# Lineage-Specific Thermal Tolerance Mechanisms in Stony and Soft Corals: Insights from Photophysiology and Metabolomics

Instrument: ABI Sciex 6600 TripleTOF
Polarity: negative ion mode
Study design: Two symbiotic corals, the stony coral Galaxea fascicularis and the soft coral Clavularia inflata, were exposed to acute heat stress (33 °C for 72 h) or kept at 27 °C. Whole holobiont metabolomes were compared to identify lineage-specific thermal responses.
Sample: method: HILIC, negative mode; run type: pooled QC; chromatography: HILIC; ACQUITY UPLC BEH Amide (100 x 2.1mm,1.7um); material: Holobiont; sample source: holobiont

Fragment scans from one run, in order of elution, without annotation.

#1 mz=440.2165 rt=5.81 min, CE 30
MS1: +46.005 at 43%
m/z 149.073 / 100; 225.088 / 70; 243.095 / 47; 243.105 / 36; 167.081 / 12

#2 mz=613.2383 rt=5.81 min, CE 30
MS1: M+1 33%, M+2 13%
m/z 586.229 / 100

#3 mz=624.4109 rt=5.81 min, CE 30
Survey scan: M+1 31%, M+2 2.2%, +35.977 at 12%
m/z 624.408 / 100; 594.337 / 2

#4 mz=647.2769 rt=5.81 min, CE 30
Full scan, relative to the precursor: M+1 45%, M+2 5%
m/z 647.286 / 100; 603.348 / 53; 587.165 / 52; 647.273 / 50

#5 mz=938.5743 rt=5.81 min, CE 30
m/z 938.551 / 100; 938.584 / 70; 938.408 / 30; 938.528 / 15; 938.614 / 7

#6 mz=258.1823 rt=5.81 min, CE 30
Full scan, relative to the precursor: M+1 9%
m/z 145.103 / 100

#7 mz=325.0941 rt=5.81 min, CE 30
m/z 149.072 / 100; 164.980 / 53; 155.015 / 25; 141.002 / 18; 225.007 / 15; 59.015 / 12

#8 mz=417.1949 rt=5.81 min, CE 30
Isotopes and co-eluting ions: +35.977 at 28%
m/z 258.148 / 100; 130.092 / 43; 149.067 / 30; 59.012 / 29; 352.151 / 23; 169.099 / 16

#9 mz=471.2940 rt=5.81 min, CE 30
m/z 471.289 / 100

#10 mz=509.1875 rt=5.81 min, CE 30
m/z 509.193 / 100; 243.097 / 41; 149.074 / 25; 243.112 / 20; 247.066 / 12

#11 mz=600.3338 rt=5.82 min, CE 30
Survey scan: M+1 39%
m/z 556.316 / 100; 600.326 / 87; 582.297 / 51; 317.062 / 38; 258.187 / 34

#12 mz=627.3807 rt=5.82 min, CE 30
m/z 627.378 / 100; 627.297 / 12

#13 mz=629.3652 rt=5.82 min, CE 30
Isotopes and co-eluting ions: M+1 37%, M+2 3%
m/z 629.357 / 100; 585.331 / 55; 611.353 / 25; 128.037 / 2

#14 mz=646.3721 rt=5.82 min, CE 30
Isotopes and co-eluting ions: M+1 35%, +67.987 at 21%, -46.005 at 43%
m/z 602.359 / 100; 602.320 / 42

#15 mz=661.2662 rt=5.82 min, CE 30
m/z 661.303 / 100; 661.250 / 34; 661.264 / 15

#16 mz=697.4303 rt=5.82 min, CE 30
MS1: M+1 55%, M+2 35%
m/z 697.418 / 100; 697.447 / 4

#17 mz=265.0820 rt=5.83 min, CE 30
m/z 96.961 / 100; 147.055 / 13; 59.013 / 9; 168.943 / 8; 182.931 / 6

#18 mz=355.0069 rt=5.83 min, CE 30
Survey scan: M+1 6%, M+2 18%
m/z 122.976 / 100; 220.954 / 80; 178.930 / 60; 183.000 / 55; 244.948 / 28

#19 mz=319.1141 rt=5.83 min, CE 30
m/z 227.007 / 100; 82.961 / 25; 166.983 / 23; 225.009 / 9; 150.988 / 8; 154.985 / 7; 96.977 / 7; 80.965 / 6; 136.974 / 5; 208.989 / 4

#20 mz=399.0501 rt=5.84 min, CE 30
m/z 317.055 / 100

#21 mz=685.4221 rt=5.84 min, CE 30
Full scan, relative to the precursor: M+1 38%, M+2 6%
m/z 685.428 / 100; 641.397 / 17; 317.062 / 3; 658.215 / 2; 655.289 / 1

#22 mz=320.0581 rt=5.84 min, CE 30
m/z 320.056 / 100; 227.001 / 10; 167.996 / 7; 226.022 / 6; 82.970 / 5; 227.018 / 4; 87.012 / 4; 82.961 / 2; 166.985 / 2; 153.997 / 2

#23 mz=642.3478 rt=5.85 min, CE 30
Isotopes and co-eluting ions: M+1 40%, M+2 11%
m/z 642.348 / 100; 624.332 / 5; 527.319 / 4; 624.348 / 2; 640.313 / 1; 527.348 / 1; 314.175 / 1

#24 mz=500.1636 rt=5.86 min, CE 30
m/z 158.045 / 100; 256.129 / 33; 482.294 / 25; 482.243 / 18; 438.317 / 13; 243.176 / 13; 229.134 / 12; 61.991 / 7; 145.064 / 5; 482.266 / 4

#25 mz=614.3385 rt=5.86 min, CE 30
m/z 614.309 / 100; 614.352 / 30; 614.381 / 22; 614.335 / 14; 614.186 / 11

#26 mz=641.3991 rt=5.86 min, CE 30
m/z 641.397 / 100; 141.018 / 3

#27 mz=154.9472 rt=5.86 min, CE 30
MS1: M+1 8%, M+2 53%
m/z 59.015 / 100; 76.969 / 6; 136.942 / 5

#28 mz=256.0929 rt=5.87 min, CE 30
m/z 93.047 / 100

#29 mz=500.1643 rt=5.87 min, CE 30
m/z 158.046 / 100; 482.306 / 32; 291.974 / 11; 145.100 / 10; 256.127 / 10

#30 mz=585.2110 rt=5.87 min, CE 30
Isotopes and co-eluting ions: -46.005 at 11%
m/z 243.098 / 100; 149.073 / 31
